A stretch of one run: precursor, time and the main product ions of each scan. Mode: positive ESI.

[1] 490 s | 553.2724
[551.3750;0.652 551.3375;0.928 436.2457;0.652 409.1681;0.652 376.3190;0.725 350.8838;1.000 321.1531;0.856 297.0928;0.623 276.1750;0.594 273.1791;0.710 251.1322;0.725 213.0591;0.826 207.1308;0.783 205.1591;0.580 199.0532;0.594 198.0800;0.710 197.1166;0.667 191.1060;0.638 184.0706;0.580 179.1036;0.580 140.1450;0.580 119.0837;0.710]

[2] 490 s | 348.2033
[336.1623;0.311 335.1545;0.444 320.2300;0.271 295.1885;0.225 293.7131;0.292 290.2035;0.238 287.1735;0.265 280.0943;0.245 269.1055;0.232 261.1882;0.371 245.1129;0.258 232.0820;0.311 220.1814;0.556 220.1092;0.225 219.1741;1.000 205.1192;0.271 203.1173;0.271 193.0451;0.298 191.0702;0.265 179.1462;0.265 164.9194;0.265 157.1410;0.351]

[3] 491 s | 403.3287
[401.2951;0.726 361.1582;0.694 345.2767;0.677 337.2029;0.774 333.1620;0.726 319.1943;0.726 304.1739;0.710 252.8983;0.677 250.1364;0.726 249.1709;0.597 241.1003;0.597 229.0808;1.000 212.1014;0.629 195.1302;0.629 184.1164;0.694 177.1696;0.662 165.0957;0.774 156.9937;0.613 151.1219;0.613 139.0374;0.581 137.0599;0.807 128.0795;0.597]

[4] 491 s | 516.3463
[456.3029;0.485 454.3336;0.564 405.2056;0.792 404.2081;1.000 389.3524;0.564 355.1580;0.475 344.1752;0.505 335.2198;0.683 290.1559;0.515 266.1373;0.624 261.1097;0.594 249.1395;0.466 248.1301;0.882 220.1311;0.802 202.1243;0.772 187.1481;0.564 181.0907;0.446 170.9805;0.466 147.1215;0.584 139.0726;0.505 135.0024;0.466 126.0313;0.545]

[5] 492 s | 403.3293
[401.2496;0.483 359.2438;0.506 319.1985;0.460 317.2103;0.528 305.1646;0.449 301.1448;0.449 293.2192;0.483 234.1853;0.449 183.0623;0.472 175.1492;0.460 164.9222;0.494 160.0462;0.483 151.1418;0.460 135.0582;1.000 135.0003;0.438 123.1171;0.472 123.0773;0.438 110.1041;0.573 109.0270;0.483 107.0885;0.820 106.9937;0.584 100.0428;0.787]

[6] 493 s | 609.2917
[607.3678;0.416 606.2288;0.275 592.2559;0.624 591.2533;1.000 560.2599;0.423 560.2318;0.288 546.4506;0.315 542.2388;0.275 457.3430;0.275 383.1495;0.282 351.2014;0.322 335.2243;0.550 323.1470;0.282 258.1515;0.349 253.1078;0.275 251.0853;0.295 243.0145;0.268 233.0567;0.282 226.9415;0.282 215.1271;0.268 181.1179;0.282 171.0590;0.329]

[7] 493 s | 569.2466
[567.3687;1.000 567.3362;0.382 522.8027;0.480 513.4204;0.422 510.3898;0.382 469.4207;0.559 437.2490;0.432 433.3498;0.441 419.1898;0.432 296.1028;0.529 286.1227;0.451 281.1518;0.382 275.1471;0.422 266.1431;0.471 263.1260;0.441 262.1469;0.549 258.9100;0.382 253.1237;0.520 226.9524;0.706 215.1389;0.422 193.0911;0.432 114.0973;0.461]

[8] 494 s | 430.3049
[430.2987;1.000 427.3588;0.349 411.2934;0.295 386.2179;0.380 373.2258;0.372 353.0054;0.434 335.2203;0.326 334.8506;0.318 324.3289;0.326 320.1701;0.450 318.1530;0.326 310.1744;0.295 303.1342;0.310 258.9068;0.318 242.9184;0.364 238.8809;0.341 231.0920;0.295 223.1289;0.403 215.1301;0.326 169.0424;0.310 158.9353;0.364 123.0443;0.465]

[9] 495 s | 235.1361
[219.0861;0.439 219.0213;0.428 215.0425;0.319 207.0739;0.439 201.0166;0.406 199.0592;0.209 184.0007;0.549 182.9927;0.428 175.0939;0.417 164.9848;1.000 163.1379;0.571 157.0154;0.505 139.0095;0.472 135.0535;0.396 95.9820;0.352]

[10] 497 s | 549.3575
[547.3243;0.716 546.3757;0.795 489.3181;0.591 437.2073;0.773 425.1599;0.534 421.1966;0.568 378.2274;0.784 377.1961;1.000 348.1567;0.580 335.2094;0.909 332.2459;0.648 276.1569;0.773 269.0404;0.591 258.1448;0.545 256.0768;0.545 239.1273;0.568 235.1300;0.841 223.0900;0.545 201.1170;0.716 195.1499;0.671 164.9221;0.534 123.0423;0.511]

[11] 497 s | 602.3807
[544.3835;0.469 543.3758;0.381 523.1025;0.425 503.9170;0.381 492.2969;0.434 383.8859;0.354 375.1427;0.354 347.2252;0.354 335.2097;1.000 319.2338;0.354 309.1374;0.372 297.2063;0.398 295.1580;0.469 291.2216;0.372 291.1199;0.398 274.1425;0.372 265.1339;0.425 261.0759;0.469 205.0852;0.354 149.0909;0.389 145.0625;0.407 136.1032;0.389]

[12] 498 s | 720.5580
[718.5042;0.200 528.8683;0.292 418.2924;0.192 407.2751;0.196 406.3018;0.404 405.3224;0.229 395.2153;0.196 362.3092;0.221 335.2173;0.358 321.1789;0.217 317.1645;0.204 266.1734;0.342 250.2142;0.200 250.1753;1.000 236.1577;0.342 223.1022;0.238 222.1753;0.250 222.1270;0.213 221.1749;0.733 164.1075;0.258 123.0708;0.242 122.0572;0.192]

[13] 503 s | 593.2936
[591.3718;0.363 591.2554;0.432 590.3763;0.353 590.2450;1.000 544.2202;0.221 533.2662;0.221 531.6183;0.216 530.3468;0.201 478.1633;0.201 470.3368;0.275 462.9021;0.206 438.2737;0.221 410.2529;0.235 378.2336;0.211 313.2031;0.363 298.1802;0.240 281.1353;0.226 280.2283;0.211 265.2446;0.201 262.9352;0.314 241.1598;0.235 232.0280;0.216]

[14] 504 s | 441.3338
[441.3290;0.386 424.4510;0.319 419.1941;0.445 387.3024;0.311 355.1328;0.294 329.8761;0.370 268.3134;0.395 205.0228;0.412 190.2353;0.386 181.1020;0.454 181.0477;1.000 165.1730;0.311 161.0576;0.328 155.1468;0.504 154.9758;0.328 153.0517;0.571 135.0768;0.344 117.9151;0.328 109.1103;0.445 109.0658;0.899 97.0999;0.428 95.0873;0.319]

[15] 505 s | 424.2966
[417.2889;0.468 388.8548;0.627 336.2250;0.447 332.2116;0.436 331.2097;0.660 326.2925;0.606 313.2088;1.000 295.1958;0.458 292.1195;0.436 287.1640;0.426 253.1490;0.447 237.1123;0.500 227.9501;0.585 223.0843;0.436 209.1142;0.468 208.0575;0.575 181.0858;0.458 176.1164;0.649 167.0686;0.468 161.0929;0.415 160.1193;0.415 72.0735;0.468]

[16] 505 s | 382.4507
[365.1986;0.600 351.1940;0.611 331.2195;0.433 316.2151;0.511 313.2045;0.678 299.2345;0.533 299.0830;0.422 295.1975;1.000 281.1985;0.467 281.0817;0.422 241.0885;0.411 232.1704;0.511 178.1144;0.544 169.1252;0.445 153.1254;0.589 151.0685;0.489 139.0049;0.400 137.0943;0.489 123.1142;0.578 111.1089;0.533 109.0977;0.467 95.0853;0.689]

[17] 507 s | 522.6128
[467.3444;0.426 463.3643;0.415 435.3033;0.415 413.1966;0.489 406.3314;0.404 398.0214;0.489 375.2895;0.404 317.2032;0.436 305.1195;0.404 264.1257;1.000 252.1303;0.883 250.1841;0.511 237.0112;0.404 217.0406;0.500 193.9730;0.489 179.0613;0.458 152.1148;0.426 135.1178;0.479 133.0602;0.415 127.1198;0.415 125.0236;0.447 109.0977;0.404]

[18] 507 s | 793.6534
[518.8508;0.166 508.5433;0.184 443.3561;0.156 418.2122;0.166 409.2252;0.177 407.3230;0.177 403.2440;0.159 389.7736;0.152 366.7672;0.163 356.3112;0.180 345.1221;0.163 266.1822;0.208 250.1785;0.661 248.1671;0.163 236.1631;0.269 222.1794;0.170 221.1762;1.000 220.1633;0.159 192.1064;0.156 184.0760;0.152 137.0780;0.156 94.0362;0.163]

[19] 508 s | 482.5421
[480.5589;0.733 480.5170;0.930 466.5264;0.558 446.4031;0.581 407.2675;0.523 382.0835;0.581 374.1574;0.558 373.1672;0.767 372.2196;0.535 263.1259;0.512 254.2859;1.000 240.2861;0.523 237.1085;0.512 230.2460;0.686 229.0576;0.512 229.0185;0.628 228.9040;0.697 180.9656;0.593 138.0587;0.593 135.1186;0.523 123.0400;0.523 109.1000;0.512]

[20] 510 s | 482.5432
[465.5219;0.638 464.5137;0.758 429.2905;0.500 421.2541;0.482 397.9935;0.388 381.2079;0.422 373.1627;0.655 332.2200;0.560 310.3531;0.388 296.3356;0.405 289.3130;0.474 282.3120;0.405 282.1972;0.388 271.1439;0.388 269.1320;0.405 261.0407;0.500 255.2910;0.500 254.2820;1.000 240.2702;0.620 235.1579;0.405 165.0909;0.370 107.0885;0.388]

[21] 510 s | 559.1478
[557.3911;0.445 491.4189;0.326 446.2971;0.333 443.3127;0.378 430.1817;0.289 415.1692;0.289 403.2360;0.319 402.3013;0.304 400.1923;0.333 385.6704;0.422 354.8962;0.370 346.2359;0.319 303.2138;0.363 302.2088;0.519 301.2116;1.000 292.2560;0.326 288.9232;0.311 271.1307;0.296 263.1383;0.296 235.9032;0.296 200.1981;0.407 133.0855;0.311]

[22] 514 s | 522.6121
[519.3420;0.410 506.5267;0.470 485.3739;0.410 482.3574;0.420 469.3760;0.420 465.2370;0.400 459.3529;0.430 391.2670;0.440 375.3462;0.560 373.2976;0.420 363.2146;0.410 305.7760;0.400 272.2848;0.430 264.1199;1.000 246.1326;0.410 236.1238;0.400 185.1168;0.440 164.0768;0.420 151.0851;0.550 137.1312;0.450 122.1051;0.530 110.1100;0.430]

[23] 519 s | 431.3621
[429.2471;0.650 411.4310;0.750 405.2173;0.633 385.1980;0.700 384.1324;0.716 371.2992;0.633 361.2313;0.666 333.2902;0.666 320.2416;1.000 319.1953;0.650 319.1491;0.833 290.1128;0.933 289.2185;0.733 263.2065;0.750 239.1304;0.766 235.1246;0.816 216.1269;0.616 203.1803;0.800 176.1491;0.733 160.9920;0.700 149.1301;0.849 132.9938;0.816]

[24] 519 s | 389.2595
[370.2126;1.000 369.3515;0.767 366.2711;0.783 344.6631;0.667 331.1909;0.767 315.0828;0.833 306.2428;0.633 279.1224;0.650 238.1580;0.800 223.1283;0.817 218.9649;0.850 214.1586;0.750 189.0835;0.867 185.0114;0.750 172.1171;0.733 161.1355;0.667 146.0997;0.817 131.0906;0.750 119.0934;0.767 111.1128;0.683 107.0862;0.650 107.0574;0.867]

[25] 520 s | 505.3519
[503.7019;0.382 503.4066;1.000 503.3705;0.855 503.3067;0.309 502.3971;0.382 460.2069;0.283 459.2254;0.316 441.3402;0.336 417.3774;0.276 382.1326;0.349 366.3168;0.342 359.2997;0.303 319.2039;0.289 319.1906;0.303 309.1580;0.276 296.1843;0.289 260.1438;0.342 240.2666;0.276 197.0756;0.296 193.0824;0.447 125.0993;0.336 107.0882;0.342]

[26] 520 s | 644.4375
[642.4396;0.642 641.9386;0.556 641.4462;0.704 586.4062;0.531 560.4257;0.580 538.8459;0.556 532.2686;0.506 530.3967;0.543 484.8001;0.506 443.2070;0.506 332.2848;1.000 317.1671;0.605 313.1004;0.506 312.1485;0.642 289.1634;0.494 286.3140;0.531 256.2613;0.580 220.9308;0.506 214.1120;0.494 139.0773;0.494 135.1134;0.506 123.0572;0.543]

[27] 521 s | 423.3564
[421.3553;0.569 421.3213;0.886 390.2011;0.544 357.2352;0.544 297.3225;0.557 295.2054;0.532 293.1640;0.544 291.1806;0.658 258.2500;0.595 257.2275;0.607 256.0956;0.557 251.1257;0.532 223.0926;0.760 137.0241;0.519 135.1180;0.557 123.1168;0.544 111.1191;0.671 110.0704;0.633 105.0700;0.557 97.1043;0.835 95.0850;1.000 90.9790;0.557]

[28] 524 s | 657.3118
[627.2935;0.408 626.2717;0.433 625.2546;1.000 622.2709;0.408 620.9142;0.408 615.3281;0.450 613.2994;0.750 597.2794;0.750 597.2693;0.408 537.2283;0.425 512.4503;0.383 461.3563;0.367 409.2607;0.375 404.3512;0.442 379.7398;0.450 365.2093;0.433 342.1699;0.417 321.0890;0.367 303.9103;0.375 258.9831;0.400 223.0957;0.408 116.0506;0.400]

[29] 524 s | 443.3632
[441.3531;1.000 441.1773;0.290 423.3230;0.306 399.2288;0.395 359.2923;0.331 354.8619;0.323 353.1991;0.347 339.3372;0.339 329.1346;0.363 279.1159;0.371 277.7343;0.331 220.1269;0.379 176.0350;0.298 165.0932;0.323 137.0964;0.331 135.1204;0.379 135.0764;0.282 135.0556;0.290 133.1036;0.403 123.0904;0.355 123.0424;0.694 111.9979;0.339]

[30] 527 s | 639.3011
[637.3867;0.686 622.2703;0.495 621.2750;0.524 595.2930;0.457 580.2577;1.000 579.2601;0.514 561.2833;0.495 545.2031;0.524 451.2037;0.476 422.2786;0.467 395.1745;0.505 387.2462;0.467 336.1474;0.467 335.1592;0.524 305.2021;0.838 287.3183;0.514 287.0451;0.486 218.9265;0.429 201.0997;0.429 185.1061;0.457 156.9588;0.476 123.0417;0.476]

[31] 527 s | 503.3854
[501.3889;0.972 501.2791;0.605 500.3555;0.620 481.4794;0.563 438.3138;0.591 415.3466;0.648 415.1722;0.662 411.3245;0.620 399.7694;0.549 389.2973;0.578 373.2978;0.578 370.3388;0.605 361.2110;0.620 333.2518;1.000 324.3217;0.578 291.2281;0.535 265.1756;0.817 265.1043;0.549 236.1350;0.535 193.0865;0.578 181.0853;0.578 150.9629;0.521]

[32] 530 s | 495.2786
[493.3024;1.000 492.3353;0.750 492.2767;0.804 475.2384;0.643 459.2605;0.696 417.2401;0.678 335.1528;0.804 312.3127;0.714 303.2242;0.804 298.3434;0.821 279.2228;0.661 265.2120;0.804 248.0637;0.804 226.9635;0.714 207.1427;0.732 173.1399;0.821 163.1481;0.607 158.9603;0.821 141.8255;0.768 137.0570;0.589 127.1153;0.768 113.0558;0.750]

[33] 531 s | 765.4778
[763.4958;0.685 718.3777;0.467 592.3469;0.478 572.3290;0.467 546.3939;0.445 517.2734;0.674 489.2460;1.000 469.1826;0.478 431.3542;0.695 430.2594;0.522 429.3490;0.511 429.1208;0.522 413.0179;0.467 387.2975;0.489 371.1324;0.456 307.1771;0.489 298.0370;0.598 288.9324;0.500 243.2189;0.467 237.1119;0.511 226.9501;0.685 220.9309;0.467]

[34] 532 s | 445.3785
[443.3184;0.625 401.2155;0.489 373.3134;0.454 352.8774;0.454 335.2906;0.454 329.0370;0.500 315.1711;0.454 305.6997;0.500 303.1023;0.454 298.1709;0.489 255.1664;0.523 233.1170;0.466 201.1309;0.500 182.9004;0.443 155.0720;0.443 152.0679;0.466 149.0591;0.670 141.0512;1.000 137.0591;0.625 136.0450;0.557 107.9633;0.500 107.0502;0.523]

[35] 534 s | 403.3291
[401.2723;0.565 358.2903;0.580 341.2067;0.580 331.1786;0.609 308.1937;0.565 283.2639;0.681 281.1686;0.507 277.2012;0.551 251.0823;0.609 246.1210;0.551 237.0358;0.536 223.0843;0.696 209.0147;0.609 205.1596;0.609 173.0903;0.551 161.1324;0.565 161.0980;0.623 160.1118;0.594 147.1122;0.652 135.1207;0.522 121.0631;0.551 105.0735;1.000]

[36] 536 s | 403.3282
[401.3044;0.667 401.2406;0.704 387.3102;0.926 382.2661;0.778 373.2107;0.852 345.2777;0.648 337.2406;0.741 331.2114;0.945 313.2987;0.815 277.1384;0.815 273.1470;0.685 263.1193;0.685 260.1703;0.778 253.1365;0.667 249.0963;0.741 241.0702;1.000 219.9149;0.908 153.0910;0.722 149.0960;0.648 119.0873;0.815 109.1020;0.833 107.0906;0.871]

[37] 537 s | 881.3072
[693.3715;0.176 613.3557;0.119 581.2544;0.116 564.3824;0.134 518.4385;0.149 510.5649;0.116 489.2816;0.125 475.1568;0.134 475.1048;0.220 474.1021;0.315 473.1031;1.000 473.0327;0.122 472.1177;0.310 471.1064;0.881 469.4078;0.113 445.3509;0.128 369.7771;0.125 335.8675;0.158 312.1687;0.137 306.2087;0.119 172.1128;0.146 133.0878;0.125]

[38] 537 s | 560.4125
[557.5002;0.328 557.4150;0.344 503.3309;0.377 483.2075;0.197 446.2563;0.279 391.2141;0.188 391.0795;0.197 385.3072;0.193 333.2101;0.213 331.2107;0.221 277.1780;0.217 249.2219;0.188 241.0762;0.201 239.0924;0.295 221.1118;0.193 197.0824;1.000 195.1140;0.197 193.1230;0.205 179.0781;0.217 177.0927;0.344 173.0746;0.188 121.0982;0.188]

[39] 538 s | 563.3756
[561.4017;0.464 561.3494;0.407 560.3884;1.000 525.8562;0.249 504.3563;0.373 503.3350;0.383 503.2700;0.230 451.2281;0.292 449.2624;0.239 448.2645;0.287 340.1560;0.230 302.1509;0.225 284.1165;0.239 279.1548;0.244 279.0853;0.402 226.9521;0.469 215.0895;0.234 198.0839;0.340 197.0786;0.622 179.0716;0.383 140.1467;0.225 56.9483;0.230]

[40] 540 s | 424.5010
[422.1737;0.569 398.9788;0.653 373.1487;0.681 364.2178;0.583 358.0941;0.583 351.3021;0.611 337.1927;0.639 295.1684;0.528 291.1812;0.611 251.1294;0.569 243.0610;0.625 233.0749;0.708 228.2686;0.666 203.0212;0.500 193.0758;0.597 191.1696;0.569 179.0319;0.569 163.0768;0.514 161.1307;1.000 138.0958;0.541 127.0749;0.514 73.0347;0.486]

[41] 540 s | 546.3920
[544.4393;0.765 544.4151;0.500 544.4093;0.734 544.3678;0.704 543.4349;0.541 543.3863;0.684 495.3047;0.469 490.3270;0.806 489.3163;0.500 478.3090;0.622 477.3163;0.653 437.2155;0.734 370.2669;0.622 344.0912;0.551 293.1726;0.847 291.2322;0.479 281.1383;0.479 271.1307;0.520 207.0728;0.551 183.0647;1.000 165.0614;0.510 123.0486;0.561]

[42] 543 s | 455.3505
[437.3979;0.111 399.1928;0.128 371.2589;0.109 305.1363;0.114 285.0223;0.142 250.2655;0.114 244.1976;0.106 217.1076;0.156 204.0886;0.128 187.1481;0.117 181.0533;0.134 175.1462;0.128 171.1315;0.117 154.0565;0.142 153.0530;1.000 152.1096;0.117 136.0497;0.111 135.0454;0.109 127.0366;0.145 125.0590;0.125 112.9963;0.120 72.0514;0.173]

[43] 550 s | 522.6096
[520.4247;0.489 519.4784;0.554 489.3738;0.620 488.3441;0.478 465.5232;1.000 379.2326;0.468 365.2631;0.511 354.2104;0.478 349.2385;0.598 347.2662;0.533 330.3170;0.533 315.1647;0.544 299.0623;0.478 265.1568;0.576 254.2807;0.457 222.0776;0.446 219.1421;0.489 209.0779;0.446 200.1361;0.522 179.1039;0.446 177.1700;0.478 133.0992;0.457]

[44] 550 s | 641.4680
[639.4185;0.375 612.4192;0.184 610.3572;0.188 505.3615;0.195 478.3240;0.285 477.3213;1.000 317.1900;0.262 281.1301;0.328 280.1531;0.652 279.1463;0.199 276.1284;0.230 262.1474;0.348 251.1400;0.336 249.1243;0.188 234.1579;0.262 231.1857;0.195 228.1364;0.188 227.1544;0.215 226.9505;0.188 215.1446;0.188 186.1288;0.191 165.1728;0.184]

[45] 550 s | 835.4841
[835.4863;0.245 769.5275;0.323 768.4838;0.651 767.4695;1.000 753.4335;0.234 675.4860;0.271 559.2966;0.255 459.2007;0.245 449.3719;0.328 447.7953;0.255 447.3846;0.260 445.3557;0.339 387.2707;0.240 365.1870;0.250 329.2327;0.255 311.9400;0.229 255.1511;0.234 226.9582;0.406 221.0821;0.240 176.1357;0.240 149.0473;0.260 123.1171;0.234]

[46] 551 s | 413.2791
[411.3374;0.436 410.4670;0.194 410.3300;0.190 372.1647;0.177 302.1443;0.234 301.1417;0.778 301.0685;0.210 295.1682;0.157 278.2986;0.165 263.1219;0.173 253.1386;0.177 249.1115;0.157 224.0988;0.157 214.2608;0.153 205.1991;0.157 203.0636;0.157 189.0155;1.000 171.0045;0.335 151.1515;0.311 135.0811;0.169 127.1107;0.177 119.0827;0.161]

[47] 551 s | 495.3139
[493.2958;1.000 471.2328;0.510 449.2954;0.410 427.2759;0.430 421.2169;0.460 353.1619;0.500 336.3376;0.390 331.2143;0.390 291.1198;0.510 265.1371;0.480 242.2887;0.540 233.1567;0.520 226.9512;0.810 187.0339;0.450 182.9972;0.420 177.1592;0.390 172.1199;0.520 163.1504;0.510 158.9697;0.400 137.0941;0.390 111.0458;0.480 109.1017;0.490]

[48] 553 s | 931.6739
[795.4902;0.092 573.4007;0.104 561.2931;0.134 560.3959;0.160 559.3850;0.128 497.0151;0.094 479.3291;0.128 478.3274;0.132 477.3173;1.000 475.3199;0.094 474.3536;0.126 460.3834;0.090 437.8684;0.088 413.2612;0.132 393.2840;0.086 389.2387;0.086 351.2082;0.086 340.3388;0.098 279.1292;0.086 270.9697;0.090 219.2213;0.086 155.0621;0.090]

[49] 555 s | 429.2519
[413.2652;0.192 391.2809;0.555 375.3009;0.162 356.1833;0.175 335.1964;0.157 315.1752;0.197 301.2484;0.218 279.1607;0.205 279.0431;0.162 244.0705;0.188 231.1705;0.162 219.1037;0.201 215.0687;0.175 167.1379;0.280 163.0819;0.214 158.9642;0.323 151.1516;0.170 149.0934;0.231 124.1239;0.162 109.1015;1.000 105.0754;0.192 64.8931;0.266]

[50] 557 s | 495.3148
[493.3982;0.708 493.3114;0.784 433.1910;0.738 379.2357;1.000 363.1998;0.769 361.3209;0.954 357.1412;0.677 350.1981;0.784 338.3296;0.784 303.2686;0.784 300.2400;0.861 281.1345;0.754 226.9470;0.708 207.1766;0.815 205.1676;0.692 174.1441;0.815 169.0730;0.677 165.1290;0.692 162.0919;0.723 149.1320;0.738 140.0696;0.692 121.0990;0.661]

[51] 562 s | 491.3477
[489.4220;0.661 489.4057;0.487 489.3881;1.000 489.3569;0.496 489.3219;0.748 489.2890;0.905 489.1660;0.496 488.5147;0.618 488.3639;0.678 447.2808;0.391 377.1880;0.914 376.2368;0.670 375.3235;0.504 375.2318;0.652 293.1744;0.444 279.1132;0.391 275.1994;0.418 265.0611;0.435 259.1753;0.478 223.0948;0.461 175.1067;0.687 147.1191;0.391]

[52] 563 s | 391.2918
[389.2556;1.000 389.1326;0.142 388.3987;0.182 362.9609;0.178 358.3270;0.158 335.1885;0.146 334.2091;0.158 333.1983;0.162 333.1220;0.142 331.2647;0.166 321.1352;0.186 318.1604;0.150 317.1636;0.150 239.2958;0.237 234.2153;0.154 222.1098;0.174 196.0627;0.166 168.1736;0.186 149.0193;0.146 139.1360;0.142 123.0418;0.304 110.9975;0.150]

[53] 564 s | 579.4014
[577.5034;0.305 577.3723;1.000 576.4537;0.351 571.6147;0.351 557.1558;0.299 545.4842;0.331 535.3237;0.409 521.1916;0.286 443.2405;0.286 442.3400;0.305 423.3268;0.299 322.1382;0.305 320.1836;0.279 309.1265;0.279 288.9232;0.305 285.3012;0.299 284.3002;0.312 246.1515;0.312 242.9367;0.318 203.0407;0.292 198.1500;0.305 111.1149;0.376]

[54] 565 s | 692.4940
[690.7710;0.097 690.5123;0.085 689.5168;0.142 633.4598;0.116 632.4356;0.109 618.4465;0.086 611.4824;0.131 533.3389;0.092 438.5104;0.092 421.3117;0.088 392.7293;0.111 387.2173;0.104 366.9113;0.092 366.1492;0.080 360.3224;1.000 307.0733;0.085 260.2176;0.121 239.0855;0.080 226.9505;0.102 156.9339;0.081 145.0958;0.083 127.1128;0.080]

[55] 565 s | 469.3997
[467.5461;0.556 423.2487;0.591 415.2450;0.568 412.2087;0.466 401.2708;0.477 397.3057;0.443 362.3465;0.511 360.2166;0.488 338.2194;0.466 312.2168;0.580 299.0855;0.580 292.1083;0.454 265.1107;0.534 165.0956;0.443 161.1403;0.648 139.0748;0.443 135.0523;0.545 128.1402;0.477 117.0905;0.500 117.0582;0.466 116.0520;1.000 100.9184;0.500]

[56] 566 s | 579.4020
[577.4964;0.318 577.4216;0.292 577.3708;1.000 562.0140;0.241 525.3022;0.241 521.2938;0.241 482.5396;0.308 481.2695;0.246 465.2474;0.374 433.3856;0.287 408.3185;0.277 385.1730;0.333 366.1945;0.236 363.2525;0.272 349.2858;0.261 279.1288;0.236 275.1627;0.261 252.8949;0.256 240.1862;0.272 235.0962;0.236 155.0768;0.261 90.9770;0.241]

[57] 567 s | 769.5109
[766.4819;0.481 755.6450;0.538 706.4502;0.442 569.4650;0.538 491.2689;0.442 490.2456;0.654 489.2459;0.673 488.3731;0.557 433.3315;0.567 431.2692;0.481 430.9241;0.673 429.3549;0.471 417.2995;0.442 362.9302;0.548 344.1712;0.471 307.1486;0.452 289.1055;0.423 226.9515;1.000 219.1266;0.423 186.1227;0.452 169.0909;0.413 137.0915;0.423]

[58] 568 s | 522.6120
[520.3889;0.793 474.4040;0.622 465.5244;0.573 464.5152;0.549 449.2606;0.610 431.3947;0.683 425.3516;0.598 413.4217;0.658 401.3065;0.585 387.1753;0.610 363.1765;1.000 338.1643;0.622 284.2918;0.634 280.1638;0.561 231.0639;0.549 221.1139;0.573 217.1424;0.573 179.1059;0.585 177.1270;0.573 123.0394;0.549 112.0461;0.622 110.1058;0.598]

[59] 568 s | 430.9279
[429.3649;0.308 429.2936;0.320 429.1837;0.198 428.2422;0.182 413.3974;0.186 392.1807;0.170 389.2890;0.178 369.1673;0.166 347.3021;0.178 343.2635;0.166 341.1833;0.166 302.2258;0.158 297.0991;0.269 273.1326;0.170 257.1570;0.166 251.2326;0.221 226.9519;1.000 225.1124;0.229 193.1333;0.186 165.1236;0.194 158.9637;0.708 157.9351;0.213]

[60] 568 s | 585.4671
[585.4597;0.956 583.8984;0.541 583.4075;1.000 583.3785;0.933 527.4290;0.533 407.2306;0.378 389.2656;0.430 372.1728;0.400 370.2708;0.578 341.2396;0.481 337.2678;0.556 311.2689;0.467 308.2354;0.400 281.1784;0.541 267.2025;0.430 253.0763;0.541 207.0641;0.526 181.0804;0.533 177.0887;0.741 161.0979;0.370 156.0752;0.415 117.0672;0.378]

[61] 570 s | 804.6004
[802.6437;0.621 737.5181;0.591 709.3770;0.666 701.4742;0.561 657.4900;0.575 605.4901;0.651 520.3613;1.000 501.4327;0.591 487.2898;0.666 461.3749;0.561 424.4389;0.682 407.0143;0.636 385.1943;0.666 357.8914;0.636 320.8689;0.591 281.0988;0.742 269.9625;0.591 255.1674;0.561 226.9536;0.651 184.0658;0.561 115.0412;0.712 90.9794;0.666]

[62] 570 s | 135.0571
[122.0926;0.439 121.0855;0.813 120.0827;0.802 120.0684;0.483 119.0634;0.396 117.0458;0.220 106.0654;1.000]

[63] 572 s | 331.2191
[329.1971;0.720 275.1644;0.760 257.1136;0.740 255.1196;0.880 229.1027;0.600 203.0981;0.640 199.9900;1.000 190.8315;0.120 115.0732;0.640 110.0938;0.820]

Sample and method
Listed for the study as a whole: Acropora, Porites
Instrument: maXis
Sample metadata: setting: Flint island; transect sample: E; extract: 70% methanol; method: maXis qTOF positive mode; material: coral or algae tissue disc
Study: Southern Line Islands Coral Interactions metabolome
